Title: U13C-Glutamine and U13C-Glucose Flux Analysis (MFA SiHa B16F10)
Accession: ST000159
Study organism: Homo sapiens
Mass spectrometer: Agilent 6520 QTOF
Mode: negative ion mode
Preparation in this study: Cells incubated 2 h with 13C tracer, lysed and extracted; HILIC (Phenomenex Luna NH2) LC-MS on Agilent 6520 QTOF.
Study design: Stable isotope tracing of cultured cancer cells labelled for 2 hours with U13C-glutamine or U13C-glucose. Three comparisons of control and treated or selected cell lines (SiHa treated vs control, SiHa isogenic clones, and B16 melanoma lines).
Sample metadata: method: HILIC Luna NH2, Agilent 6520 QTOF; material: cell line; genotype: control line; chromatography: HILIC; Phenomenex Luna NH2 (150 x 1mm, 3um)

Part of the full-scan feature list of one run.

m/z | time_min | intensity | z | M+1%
417.072 | 1.33 | 1.3e4 | 1 | 29
435.083 | 1.33 | 4.4e3 | 1 | 39
326.031 | 1.33 | 3.7e3 | 2 | 22
186.973 | 2.22 | 5.3e3 | - | -
205.159 | 2.28 | 7.8e3 | - | -
473.217 | 2.40 | 2.2e4 | 1 | 32
445.185 | 2.43 | 4.0e4 | 1 | 28
336.326 | 2.43 | 5.1e3 | 1 | 29
599.231 | 2.45 | 7.1e3 | 1 | 49
701.590 | 2.47 | 4.4e3 | 1 | 62
59.015 | 2.50 | 1.1e4 | - | -
239.059 | 2.52 | 1.9e4 | 1 | 22
165.040 | 2.52 | 1.6e4 | 1 | 16
551.344 | 2.52 | 4.4e3 | 1 | 57
149.009 | 2.52 | 4.3e3 | - | -
405.156 | 2.53 | 2.2e4 | 1 | 31
223.032 | 2.53 | 1.4e4 | - | -
313.078 | 2.53 | 1.4e4 | 1 | 29
966.996 | 2.53 | 1.3e4 | - | -
641.572 | 2.53 | 7.7e3 | 1 | 64
677.548 | 2.53 | 4.1e3 | 1 | 57
331.267 | 2.55 | 8.8e3 | 1 | 27
211.079 | 2.55 | 8.8e3 | - | -
441.132 | 2.55 | 7.5e3 | 1 | 32
285.098 | 2.55 | 6.7e3 | 1 | 22
93.034 | 2.55 | 5.1e3 | - | -
232.925 | 2.55 | 4.9e3 | - | -
233.154 | 2.57 | 5.9e3 | 1 | 23
235.180 | 2.57 | 4.1e3 | - | -
391.287 | 2.60 | 1.2e4 | 1 | 28
271.099 | 2.60 | 1.2e4 | 1 | 21
996.010 | 2.60 | 1.1e4 | - | -
417.072 | 2.63 | 6.7e3 | 1 | 23
554.345 | 2.63 | 3.9e3 | 1 | 47
388.154 | 2.73 | 2.7e4 | 1 | 26
367.027 | 2.83 | 3.8e3 | 1 | 17
865.502 | 2.93 | 1.2e4 | 1 | 62
867.515 | 2.97 | 6.7e3 | 1 | 87
473.280 | 2.97 | 3.8e3 | - | -
421.226 | 2.98 | 1.6e4 | 1 | 24
733.548 | 2.98 | 9.3e3 | 1 | 48
871.527 | 2.98 | 4.3e3 | 1 | 60
466.306 | 3.02 | 1.1e4 | 1 | 38
759.565 | 3.03 | 1.6e4 | 1 | 47
307.194 | 3.05 | 4.4e3 | 1 | 20
465.303 | 3.07 | 3.8e4 | - | -
293.178 | 3.08 | 1.5e4 | 1 | 20
819.517 | 3.12 | 9.2e3 | - | -
821.529 | 3.12 | 4.3e3 | - | -
822.530 | 3.12 | 3.9e3 | 1 | 68
820.521 | 3.17 | 5.2e3 | - | -
464.311 | 3.17 | 3.7e3 | - | -
279.163 | 3.18 | 6.3e3 | 1 | 16
492.345 | 3.18 | 6.0e3 | 1 | 40
265.147 | 3.20 | 3.5e4 | - | -
339.199 | 3.22 | 7.1e3 | 1 | 24
325.184 | 3.25 | 2.4e4 | 1 | 23
215.033 | 3.25 | 7.9e3 | - | -
266.150 | 3.25 | 5.3e3 | - | -
747.562 | 3.27 | 7.6e3 | - | -
311.168 | 3.30 | 2.2e4 | 1 | 22
221.052 | 3.32 | 3.6e4 | - | -
367.104 | 3.32 | 5.5e3 | - | -
373.125 | 3.35 | 3.7e4 | - | -
223.051 | 3.38 | 1.4e4 | - | -
372.127 | 3.38 | 1.1e4 | - | -
297.152 | 3.40 | 1.1e4 | 1 | 18
616.470 | 3.50 | 7.2e3 | 1 | 44
209.084 | 3.50 | 6.0e3 | - | -
761.580 | 3.53 | 5.2e4 | 1 | 47
745.503 | 3.53 | 6.0e3 | 1 | 46
776.581 | 3.55 | 7.2e3 | - | -
719.486 | 3.55 | 6.9e3 | 1 | 46
687.543 | 3.58 | 4.9e3 | 1 | 48
207.136 | 3.60 | 4.1e3 | - | -
765.572 | 3.60 | 4.0e3 | 1 | 46
327.233 | 3.63 | 7.8e3 | 1 | 36
379.244 | 3.68 | 6.0e3 | 1 | 25
469.346 | 3.68 | 5.3e3 | 1 | 26
283.264 | 3.73 | 1.4e5 | 1 | 20
281.248 | 3.73 | 3.0e4 | 1 | 21
832.653 | 3.73 | 6.0e3 | 1 | 54
241.072 | 3.73 | 6.0e3 | 1 | 20
752.534 | 3.75 | 1.2e4 | - | -
722.503 | 3.77 | 7.8e3 | - | -
773.534 | 3.78 | 2.7e4 | 1 | 52
753.537 | 3.78 | 2.4e4 | 1 | 56
776.550 | 3.78 | 1.6e4 | 1 | 45
187.006 | 3.78 | 9.2e3 | - | -
759.557 | 3.78 | 5.7e3 | - | -
779.555 | 3.78 | 5.6e3 | - | -
747.518 | 3.80 | 5.5e4 | 1 | 47
750.527 | 3.80 | 4.1e4 | 1 | 51
756.547 | 3.80 | 8.6e3 | - | -
757.550 | 3.80 | 6.9e3 | - | -
441.316 | 3.80 | 5.8e3 | - | -
269.247 | 3.80 | 5.6e3 | 1 | 23
279.232 | 3.80 | 4.6e3 | - | -
758.554 | 3.82 | 6.6e3 | - | -
760.559 | 3.82 | 4.5e3 | - | -
